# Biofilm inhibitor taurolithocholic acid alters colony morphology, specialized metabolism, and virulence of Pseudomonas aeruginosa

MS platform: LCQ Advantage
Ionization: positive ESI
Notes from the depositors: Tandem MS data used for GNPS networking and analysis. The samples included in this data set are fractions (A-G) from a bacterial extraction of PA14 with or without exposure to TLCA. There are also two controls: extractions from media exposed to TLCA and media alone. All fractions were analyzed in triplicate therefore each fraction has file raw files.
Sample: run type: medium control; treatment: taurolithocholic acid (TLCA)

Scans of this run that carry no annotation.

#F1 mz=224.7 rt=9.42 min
(78.7 68)
(95.5 116)
(106.6 50)
(126.5 72)
(135.0 78)
(177.4 94)
(178.5 138)
(180.8 999)
(181.9 93)
(188.8 74)
(191.7 113)
(196.0 80)
(196.8 56)
(198.9 166)
(206.7 376)

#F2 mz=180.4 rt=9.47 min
(104.9 57)
(105.8 150)
(106.9 46)
(120.0 27)
(120.8 93)
(121.9 77)
(122.8 79)
(133.9 57)
(136.7 21)
(137.8 176)
(138.8 43)
(144.9 86)
(148.5 187)
(152.5 206)
(161.9 69)
(162.7 999)
(166.4 71)

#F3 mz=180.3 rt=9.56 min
(87.8 162)
(104.9 52)
(106.9 71)
(138.1 190)
(144.6 79)
(148.7 235)
(149.4 34)
(152.8 75)
(161.8 77)
(162.7 999)
(166.4 91)

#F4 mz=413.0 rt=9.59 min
(128.5 12)
(187.8 27)
(248.2 18)
(300.9 24)
(302.1 19)
(321.7 8)
(351.7 21)
(366.4 9)
(377.1 12)
(403.6 104)
(411.2 13)
(412.9 999)

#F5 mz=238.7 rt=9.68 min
(116.4 29)
(122.7 33)
(132.5 100)
(148.9 79)
(160.7 157)
(162.7 999)
(164.7 28)
(180.9 27)
(202.8 66)
(210.1 23)
(211.5 32)
(212.2 64)
(213.9 93)
(220.7 186)
(228.6 58)
(239.0 322)

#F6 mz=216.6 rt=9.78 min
(107.8 249)
(142.5 123)
(156.9 77)
(172.8 134)
(174.0 69)
(180.7 138)
(186.7 198)
(198.6 999)
(199.2 108)
(216.9 323)

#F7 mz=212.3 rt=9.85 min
(90.9 75)
(141.9 115)
(148.8 89)
(158.6 55)
(166.4 174)
(167.9 84)
(176.7 149)
(180.6 119)
(193.5 69)
(194.7 999)
(197.5 41)

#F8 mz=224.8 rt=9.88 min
(85.9 80)
(128.8 118)
(136.0 117)
(142.4 110)
(162.8 62)
(164.2 79)
(178.4 47)
(180.8 999)
(191.6 44)
(192.6 31)
(196.7 183)
(206.2 85)
(206.9 351)
(213.9 165)
(219.0 94)
(225.0 269)

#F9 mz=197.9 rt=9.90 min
(85.8 78)
(110.7 128)
(112.8 999)
(136.7 44)
(139.1 53)
(144.8 60)
(163.6 64)
(165.0 168)
(168.9 143)
(178.8 147)
(179.7 68)
(180.5 122)
(182.6 119)

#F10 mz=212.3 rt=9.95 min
(149.6 385)
(166.8 65)
(167.8 253)
(176.4 79)
(184.3 86)
(194.6 999)
(196.5 140)
(197.3 35)
(210.5 58)

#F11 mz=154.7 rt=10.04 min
(82.7 72)
(84.6 223)
(92.7 72)
(94.6 183)
(98.8 63)
(100.0 248)
(109.0 38)
(122.7 64)
(126.7 999)
(133.4 78)
(136.0 65)
(136.6 434)
(140.9 91)

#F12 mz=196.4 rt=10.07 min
(69.8 37)
(85.9 43)
(108.8 26)
(112.7 58)
(122.8 87)
(136.1 37)
(136.8 36)
(146.6 27)
(149.7 243)
(152.0 36)
(155.1 103)
(163.0 36)
(163.6 999)
(167.9 39)
(169.0 233)
(178.8 206)
(181.3 941)
(189.0 80)

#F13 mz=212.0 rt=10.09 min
(68.8 61)
(141.0 91)
(149.7 506)
(151.0 44)
(162.4 81)
(166.0 31)
(166.7 27)
(167.6 175)
(176.7 255)
(180.7 40)
(182.6 205)
(190.5 208)
(193.0 157)
(193.9 130)
(194.7 999)
(200.5 52)
(211.8 240)

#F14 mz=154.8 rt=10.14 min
(93.6 183)
(94.8 90)
(98.5 134)
(108.6 581)
(112.9 603)
(118.7 116)
(126.7 334)
(135.7 252)
(136.8 999)
(154.7 418)

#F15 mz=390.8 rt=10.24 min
(111.9 20)
(112.7 22)
(148.9 999)
(165.8 22)
(166.7 479)
(259.8 70)
(260.5 144)
(278.6 580)

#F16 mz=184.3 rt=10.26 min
(84.6 39)
(100.0 70)
(106.3 48)
(114.0 131)
(114.9 39)
(126.6 261)
(128.0 79)
(140.6 45)
(142.7 93)
(148.9 63)
(152.9 74)
(154.5 554)
(155.7 999)
(156.6 166)
(165.7 145)
(166.6 153)
(170.6 51)
(184.4 61)

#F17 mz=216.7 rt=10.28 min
(106.8 144)
(110.5 106)
(112.9 205)
(118.8 128)
(120.7 253)
(131.7 164)
(141.6 90)
(142.6 169)
(153.8 60)
(160.0 265)
(169.5 344)
(170.7 103)
(180.8 181)
(184.6 52)
(197.8 78)
(198.7 999)
(199.5 391)
(202.8 112)
(216.4 283)
(217.1 72)

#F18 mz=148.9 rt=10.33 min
(72.5 67)
(84.6 29)
(86.8 50)
(101.7 81)
(102.5 46)
(116.5 999)
(120.7 91)
(129.8 232)
(130.6 117)
(133.5 83)
(134.5 827)
(138.6 128)
(148.8 569)

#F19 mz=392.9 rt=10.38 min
(112.0 48)
(148.9 999)
(149.8 300)
(151.0 47)
(164.0 50)
(166.6 345)
(167.7 209)
(168.6 61)
(181.7 31)
(258.7 62)
(259.9 62)
(260.6 160)
(261.5 145)
(262.6 23)
(278.1 129)
(278.8 315)
(279.7 787)
(280.7 59)
(327.2 26)
(346.8 22)
(361.0 32)
(377.7 25)

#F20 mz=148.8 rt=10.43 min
(72.6 57)
(73.6 89)
(84.7 77)
(85.7 52)
(102.5 37)
(104.9 229)
(115.8 101)
(116.6 854)
(120.7 379)
(130.0 53)
(134.5 999)
(138.4 83)
(148.8 573)

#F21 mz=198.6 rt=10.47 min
(84.8 147)
(112.9 139)
(138.3 149)
(140.8 252)
(145.1 89)
(152.1 227)
(152.9 231)
(154.8 113)
(163.1 237)
(165.7 66)
(166.7 246)
(177.5 108)
(179.7 628)
(180.8 999)
(181.8 42)
(183.6 503)
(184.4 181)
(187.6 167)

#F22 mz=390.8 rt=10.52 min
(112.4 28)
(148.9 999)
(166.7 460)
(259.6 40)
(260.4 129)
(278.7 527)

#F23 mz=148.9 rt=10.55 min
(101.6 74)
(104.9 81)
(108.5 23)
(113.8 24)
(116.5 999)
(120.7 235)
(129.7 91)
(130.6 188)
(131.9 62)
(132.8 31)
(133.8 62)
(134.5 619)
(138.7 103)
(145.9 104)
(148.8 481)

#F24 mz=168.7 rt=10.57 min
(92.9 36)
(95.0 27)
(99.5 43)
(105.7 126)
(108.7 313)
(110.9 40)
(122.1 25)
(132.9 82)
(135.7 53)
(136.6 92)
(140.9 50)
(149.6 61)
(150.7 999)
(153.7 67)
(154.4 180)
(168.5 277)

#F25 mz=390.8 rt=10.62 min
(148.9 999)
(166.7 427)
(260.5 136)
(278.6 571)

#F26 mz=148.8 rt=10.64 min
(58.5 41)
(102.5 64)
(104.9 25)
(116.5 999)
(120.1 72)
(120.8 123)
(130.8 332)
(133.2 20)
(134.4 637)
(138.5 192)
(148.9 547)

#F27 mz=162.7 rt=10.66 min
(86.5 88)
(88.6 41)
(100.6 36)
(104.9 178)
(106.0 80)
(106.7 999)
(117.0 98)
(130.0 182)
(130.7 134)
(144.5 508)
(148.4 142)
(162.9 329)

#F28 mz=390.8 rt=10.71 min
(112.5 24)
(148.9 999)
(166.1 28)
(166.7 499)
(260.2 165)
(278.7 628)

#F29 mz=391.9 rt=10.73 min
(112.6 67)
(148.9 921)
(150.0 25)
(165.8 28)
(166.6 613)
(167.8 32)
(259.1 41)
(259.7 34)
(260.4 296)
(277.4 38)
(278.6 999)
(279.8 40)

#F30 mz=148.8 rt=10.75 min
(72.8 154)
(101.7 23)
(105.7 32)
(113.7 62)
(116.6 999)
(120.7 122)
(129.7 98)
(130.8 52)
(134.5 849)
(138.6 180)
(148.9 476)

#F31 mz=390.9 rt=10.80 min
(112.6 56)
(148.9 999)
(162.8 29)
(166.6 650)
(260.4 216)
(277.9 58)
(278.7 728)

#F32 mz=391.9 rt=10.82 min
(112.5 47)
(148.9 999)
(150.0 22)
(162.8 22)
(166.7 350)
(259.3 25)
(260.3 289)
(278.6 837)
(279.6 31)

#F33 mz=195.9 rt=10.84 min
(88.7 52)
(107.9 22)
(122.8 35)
(132.7 185)
(133.7 45)
(139.0 59)
(148.9 30)
(163.6 999)
(176.7 264)
(177.5 33)
(178.7 140)
(180.0 22)
(181.2 614)
(181.9 88)
(196.1 73)

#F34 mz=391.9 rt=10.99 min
(112.5 52)
(148.9 999)
(150.0 23)
(166.0 24)
(166.7 483)
(167.7 23)
(260.4 277)
(277.7 33)
(278.7 804)
(279.7 25)

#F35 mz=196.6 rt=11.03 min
(69.9 68)
(96.4 103)
(100.1 47)
(112.8 274)
(118.6 109)
(133.7 48)
(136.8 343)
(150.9 131)
(163.0 62)
(163.7 999)
(164.8 174)
(167.6 177)
(168.7 629)
(177.6 42)
(178.7 524)
(180.8 241)
(181.5 335)
(182.6 26)
(194.5 26)

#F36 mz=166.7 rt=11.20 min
(94.8 119)
(104.7 238)
(106.5 109)
(119.6 255)
(120.8 930)
(122.5 178)
(124.9 113)
(134.6 999)
(137.4 50)
(139.0 523)
(148.7 390)
(149.6 306)
(151.9 209)
(152.5 577)
(156.5 38)
(166.8 728)

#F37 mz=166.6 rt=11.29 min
(94.8 121)
(104.8 701)
(119.7 80)
(120.8 243)
(124.9 80)
(130.8 89)
(131.8 151)
(133.2 235)
(134.5 337)
(148.5 580)
(151.4 73)
(152.5 999)
(166.8 83)

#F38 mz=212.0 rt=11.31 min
(94.4 77)
(114.9 310)
(148.9 376)
(150.0 189)
(165.0 104)
(166.8 999)
(176.6 303)
(177.9 103)
(182.9 312)
(184.2 59)
(186.7 158)
(192.8 577)
(194.8 116)
(196.9 319)
(198.5 150)
(212.2 679)

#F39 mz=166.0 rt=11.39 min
(79.7 258)
(104.7 98)
(109.6 248)
(119.8 999)
(121.0 430)
(133.6 221)
(139.1 686)
(147.9 564)
(151.3 613)
(152.3 609)
(164.1 78)
(166.1 468)

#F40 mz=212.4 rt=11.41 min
(84.7 109)
(96.9 72)
(148.9 112)
(150.1 360)
(154.7 182)
(166.7 59)
(167.8 310)
(169.6 34)
(183.9 74)
(184.8 152)
(194.8 999)
(198.5 140)
(212.0 168)
